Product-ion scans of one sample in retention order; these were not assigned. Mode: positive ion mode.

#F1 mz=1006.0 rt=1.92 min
{"ms2": [[510.0,27],[519.0,31],[645.7,27],[692.9,30],[770.0,26],[790.0,28],[944.0,27],[1005.9,100],[1006.0,48],[1006.1,41]]}

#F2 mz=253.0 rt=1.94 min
{"ms2": [[139.0,22],[146.1,20],[166.5,19],[177.8,25],[180.9,30],[198.9,60],[216.9,58],[218.0,20],[234.9,100],[253.0,48]]}

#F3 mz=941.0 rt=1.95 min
{"ms2": [[240.7,58],[395.5,80],[451.5,73],[510.0,92],[522.0,68],[566.0,73],[654.7,71],[790.0,100],[902.0,59],[940.8,76]]}

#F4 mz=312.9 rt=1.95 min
{"ms2": [[59.0,37],[72.5,34],[81.4,39],[86.6,35],[224.9,34],[253.0,35],[276.9,100],[294.9,83],[295.9,57],[312.9,35]]}

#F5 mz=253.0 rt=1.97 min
{"ms2": [[168.9,19],[180.9,26],[198.9,50],[199.9,17],[208.9,18],[216.9,53],[222.9,15],[234.9,100],[236.9,17],[253.0,36]]}

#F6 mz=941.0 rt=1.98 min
{"ms2": [[312.5,72],[385.5,85],[433.5,71],[498.5,75],[501.2,56],[508.0,100],[678.0,62],[732.7,56],[761.4,65],[826.6,63]]}

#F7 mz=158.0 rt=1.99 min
{"ms2": [[89.0,37],[98.0,35],[106.9,34],[107.0,100],[108.0,32],[117.1,31],[134.0,71],[143.0,60],[154.0,29],[155.0,29]]}

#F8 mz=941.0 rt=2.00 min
{"ms2": [[386.5,44],[451.5,100],[481.0,42],[489.5,52],[498.5,79],[507.5,42],[576.5,45],[804.7,42],[850.1,46],[902.0,53]]}

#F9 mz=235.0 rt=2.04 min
{"ms2": [[123.3,21],[124.9,23],[134.9,19],[149.0,19],[167.4,17],[180.9,31],[198.9,67],[201.9,19],[216.9,40],[235.0,100]]}

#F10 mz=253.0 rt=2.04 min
{"ms2": [[59.3,20],[156.0,19],[198.9,60],[201.9,19],[208.9,28],[216.9,20],[218.9,22],[234.9,100],[239.9,37],[253.0,23]]}

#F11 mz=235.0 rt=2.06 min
{"ms2": [[131.0,27],[160.1,26],[178.5,27],[182.9,32],[198.9,29],[200.9,33],[208.9,42],[216.9,68],[218.9,39],[235.0,100]]}

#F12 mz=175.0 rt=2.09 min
{"ms2": [[58.6,20],[89.0,20],[120.9,19],[139.0,29],[143.0,26],[152.4,19],[157.0,78],[157.0,26],[159.0,25],[175.0,100]]}

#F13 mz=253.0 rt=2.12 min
{"ms2": [[106.4,20],[139.0,19],[198.9,29],[198.9,45],[208.9,20],[216.9,48],[235.0,100],[236.9,31],[242.9,18],[253.0,28]]}

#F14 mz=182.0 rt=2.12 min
{"ms2": [[100.9,36],[116.0,42],[116.0,36],[125.0,100],[128.4,36],[134.0,39],[139.0,33],[143.0,41],[157.0,34],[165.0,35]]}

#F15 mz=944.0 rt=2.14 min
{"ms2": [[312.5,17],[348.5,20],[451.5,30],[480.5,21],[482.5,15],[507.5,15],[802.6,15],[944.0,100],[944.1,18],[944.1,23]]}

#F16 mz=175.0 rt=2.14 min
{"ms2": [[76.9,17],[121.0,21],[134.0,19],[136.9,17],[138.9,29],[139.0,17],[141.0,19],[146.4,17],[157.0,45],[175.0,100]]}

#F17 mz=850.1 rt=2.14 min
{"ms2": [[152.3,17],[175.9,17],[329.0,13],[412.0,12],[544.0,20],[577.8,13],[594.0,13],[676.0,31],[808.0,100],[809.0,24]]}

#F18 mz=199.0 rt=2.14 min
{"ms2": [[93.8,18],[117.0,19],[139.0,54],[140.9,20],[152.9,21],[158.0,21],[159.0,63],[175.0,100],[176.0,18],[177.0,18]]}

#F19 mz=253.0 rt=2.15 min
{"ms2": [[198.9,74],[200.9,15],[203.3,15],[208.5,19],[216.9,45],[234.9,100],[235.9,22],[236.9,19],[238.9,13],[253.0,40]]}

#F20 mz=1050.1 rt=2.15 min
{"ms2": [[124.0,23],[126.1,26],[129.1,100],[130.1,20],[756.2,35],[798.6,25],[872.5,20],[944.0,27],[1005.9,35],[1006.0,26]]}

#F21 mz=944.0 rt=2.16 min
{"ms2": [[87.9,20],[207.1,22],[451.5,20],[507.5,19],[658.1,26],[745.0,21],[747.0,24],[798.4,19],[941.5,24],[944.0,100]]}

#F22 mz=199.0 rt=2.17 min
{"ms2": [[96.3,25],[116.9,35],[132.0,27],[139.9,48],[141.0,27],[147.0,33],[152.9,29],[157.0,77],[175.0,100],[176.0,27]]}

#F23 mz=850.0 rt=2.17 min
{"ms2": [[54.0,17],[153.0,21],[297.9,17],[544.0,24],[587.9,21],[676.0,25],[694.0,17],[808.0,100],[808.1,21],[809.0,24]]}

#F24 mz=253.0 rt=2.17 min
{"ms2": [[139.0,21],[155.0,22],[165.0,23],[198.9,63],[204.9,19],[216.9,69],[217.9,28],[234.9,100],[235.9,44],[253.0,22]]}

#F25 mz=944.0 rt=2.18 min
{"ms2": [[159.6,21],[285.5,23],[348.5,24],[399.9,23],[433.5,22],[443.0,23],[563.9,20],[902.0,22],[944.0,100],[944.1,21]]}

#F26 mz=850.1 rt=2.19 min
{"ms2": [[232.9,25],[246.0,23],[298.9,27],[373.0,24],[451.9,41],[471.9,21],[472.1,28],[500.0,28],[737.0,23],[808.0,100]]}

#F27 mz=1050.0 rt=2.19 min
{"ms2": [[49.3,15],[91.3,25],[129.1,100],[130.1,16],[131.1,12],[519.2,19],[926.2,13],[961.5,13],[1006.0,13],[1007.0,12]]}

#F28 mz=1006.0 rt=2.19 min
{"ms2": [[185.8,28],[410.0,24],[451.5,25],[545.9,28],[551.5,25],[812.7,28],[882.0,22],[902.0,29],[996.3,22],[1006.0,100]]}

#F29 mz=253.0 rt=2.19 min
{"ms2": [[105.1,18],[107.5,19],[157.7,17],[188.9,18],[191.0,21],[198.9,59],[208.9,17],[216.9,45],[235.0,100],[252.9,37]]}

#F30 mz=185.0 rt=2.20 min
{"ms2": [[77.8,29],[107.0,30],[108.5,30],[119.4,33],[125.0,49],[134.0,100],[139.0,33],[143.0,43],[175.0,30],[175.0,30]]}

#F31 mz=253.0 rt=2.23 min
{"ms2": [[139.0,13],[180.9,29],[194.9,18],[198.9,47],[208.9,17],[216.9,40],[218.9,25],[235.0,100],[236.9,22],[253.0,27]]}

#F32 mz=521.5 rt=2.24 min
{"ms2": [[149.0,60],[247.9,66],[322.0,64],[331.0,55],[339.5,73],[342.9,100],[383.8,58],[395.5,64],[400.8,58],[451.5,64]]}

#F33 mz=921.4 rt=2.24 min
{"ms2": [[321.9,15],[341.9,10],[454.0,16],[454.9,12],[545.9,11],[566.0,54],[678.0,62],[679.0,16],[790.0,100],[791.0,14]]}

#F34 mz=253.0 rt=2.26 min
{"ms2": [[178.9,18],[180.9,17],[181.4,17],[198.9,28],[216.9,47],[217.9,18],[218.9,21],[230.9,18],[235.0,100],[236.9,23]]}

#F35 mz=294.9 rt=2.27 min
{"ms2": [[101.0,45],[194.6,52],[226.5,55],[234.9,85],[258.0,44],[260.9,63],[261.4,47],[269.9,54],[272.9,42],[294.9,100]]}

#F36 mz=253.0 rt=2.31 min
{"ms2": [[167.9,19],[176.9,19],[181.9,20],[198.9,68],[199.9,25],[200.9,23],[216.9,35],[235.0,100],[235.9,45],[237.0,27]]}

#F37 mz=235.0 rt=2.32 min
{"ms2": [[97.0,33],[139.0,28],[142.0,28],[168.9,56],[183.4,35],[198.9,71],[208.9,29],[216.9,29],[216.9,58],[234.9,100]]}

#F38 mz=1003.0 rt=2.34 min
{"ms2": [[508.9,67],[513.4,66],[540.0,83],[564.0,64],[601.9,72],[842.6,74],[852.0,66],[864.0,76],[944.0,100],[944.2,78]]}

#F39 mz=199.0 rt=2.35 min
{"ms2": [[122.9,30],[134.9,53],[137.0,29],[139.0,77],[141.0,51],[157.0,33],[157.0,68],[159.0,93],[175.0,100],[177.0,39]]}

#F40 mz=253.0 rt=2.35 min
{"ms2": [[139.0,16],[180.9,18],[198.9,38],[200.9,17],[216.9,49],[229.9,22],[234.9,100],[235.9,23],[239.9,18],[253.0,70]]}

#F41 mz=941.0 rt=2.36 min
{"ms2": [[360.0,48],[395.5,61],[404.5,66],[424.5,100],[442.5,57],[451.5,48],[645.4,51],[678.0,53],[790.0,66],[902.0,49]]}

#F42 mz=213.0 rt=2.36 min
{"ms2": [[76.2,36],[79.4,47],[89.0,35],[117.0,43],[125.0,36],[134.0,100],[134.5,36],[134.9,53],[143.0,86],[199.9,35]]}

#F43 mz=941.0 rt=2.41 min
{"ms2": [[396.0,80],[451.5,100],[481.0,62],[498.5,69],[507.5,64],[546.2,69],[607.7,92],[618.9,92],[723.3,66],[826.3,67]]}

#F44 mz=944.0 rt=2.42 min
{"ms2": [[349.0,26],[362.9,29],[481.0,34],[498.5,31],[591.2,34],[676.0,30],[747.7,24],[829.6,34],[922.0,26],[944.0,100]]}

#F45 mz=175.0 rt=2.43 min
{"ms2": [[116.0,23],[116.9,23],[121.0,22],[126.7,22],[134.0,67],[134.9,23],[139.0,62],[157.0,40],[165.0,22],[175.0,100]]}

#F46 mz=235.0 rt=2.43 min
{"ms2": [[73.5,27],[123.0,30],[150.9,25],[158.9,28],[186.9,25],[190.9,30],[203.9,26],[216.9,82],[230.9,25],[234.9,100]]}

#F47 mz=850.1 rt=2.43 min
{"ms2": [[280.0,29],[330.0,27],[340.0,27],[349.0,25],[481.0,27],[543.9,26],[635.9,26],[676.0,48],[808.0,100],[809.0,31]]}

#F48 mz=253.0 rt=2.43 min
{"ms2": [[68.2,22],[108.5,22],[125.0,25],[150.9,22],[157.0,31],[181.0,22],[198.9,29],[216.9,36],[217.0,44],[235.0,100]]}

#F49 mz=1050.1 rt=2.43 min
{"ms2": [[99.7,40],[129.1,100],[262.9,64],[745.8,54],[771.8,32],[806.2,43],[806.6,32],[849.7,38],[944.0,28],[1005.9,63]]}

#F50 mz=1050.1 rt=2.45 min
{"ms2": [[103.5,20],[123.2,22],[129.1,100],[130.1,37],[828.6,21],[850.6,19],[894.8,19],[922.1,19],[1007.0,20],[1024.0,18]]}

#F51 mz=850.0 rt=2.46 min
{"ms2": [[349.9,22],[420.0,18],[524.0,15],[594.0,23],[656.0,19],[677.0,18],[696.0,17],[808.0,100],[809.1,16],[831.7,17]]}

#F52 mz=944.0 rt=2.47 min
{"ms2": [[312.5,18],[339.5,20],[348.5,23],[395.5,21],[442.5,16],[451.5,22],[461.8,19],[498.5,16],[902.0,25],[944.0,100]]}

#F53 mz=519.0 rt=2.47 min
{"ms2": [[72.5,66],[107.8,71],[121.3,68],[250.9,68],[283.5,72],[331.8,79],[336.9,67],[339.5,74],[348.5,94],[395.5,100]]}

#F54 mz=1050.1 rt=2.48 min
{"ms2": [[129.1,100],[608.0,30],[674.9,16],[679.0,28],[682.8,23],[752.0,16],[935.7,18],[1005.9,27],[1007.0,24],[1007.2,16]]}

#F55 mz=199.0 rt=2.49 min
{"ms2": [[116.9,53],[120.9,43],[139.0,93],[157.0,66],[158.0,38],[159.0,71],[175.0,100],[176.0,38],[177.0,53],[194.9,35]]}

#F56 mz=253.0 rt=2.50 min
{"ms2": [[83.2,14],[141.0,14],[165.9,15],[198.9,23],[212.9,15],[216.9,21],[235.0,100],[236.0,29],[236.9,21],[253.0,17]]}

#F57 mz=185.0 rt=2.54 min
{"ms2": [[98.0,64],[116.0,37],[121.0,43],[125.0,40],[134.0,68],[134.5,43],[134.9,37],[143.0,100],[143.5,41],[171.0,62]]}

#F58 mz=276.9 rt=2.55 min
{"ms2": [[116.9,50],[134.9,43],[153.0,30],[160.9,28],[171.0,34],[191.0,28],[195.9,29],[203.9,36],[215.1,38],[235.0,100]]}

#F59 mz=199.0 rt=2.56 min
{"ms2": [[134.9,60],[139.0,46],[139.0,80],[141.0,45],[153.0,38],[157.0,73],[157.0,46],[158.0,35],[159.0,46],[175.0,100]]}

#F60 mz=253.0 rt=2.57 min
{"ms2": [[51.9,20],[53.5,18],[164.0,21],[198.9,40],[201.9,25],[216.9,25],[235.0,100],[235.9,29],[237.0,23],[253.0,31]]}

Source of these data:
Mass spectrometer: maXis
Sample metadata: run type: blank
Title: ICBG Stuffs Upload
Tags: proteomics
Accession: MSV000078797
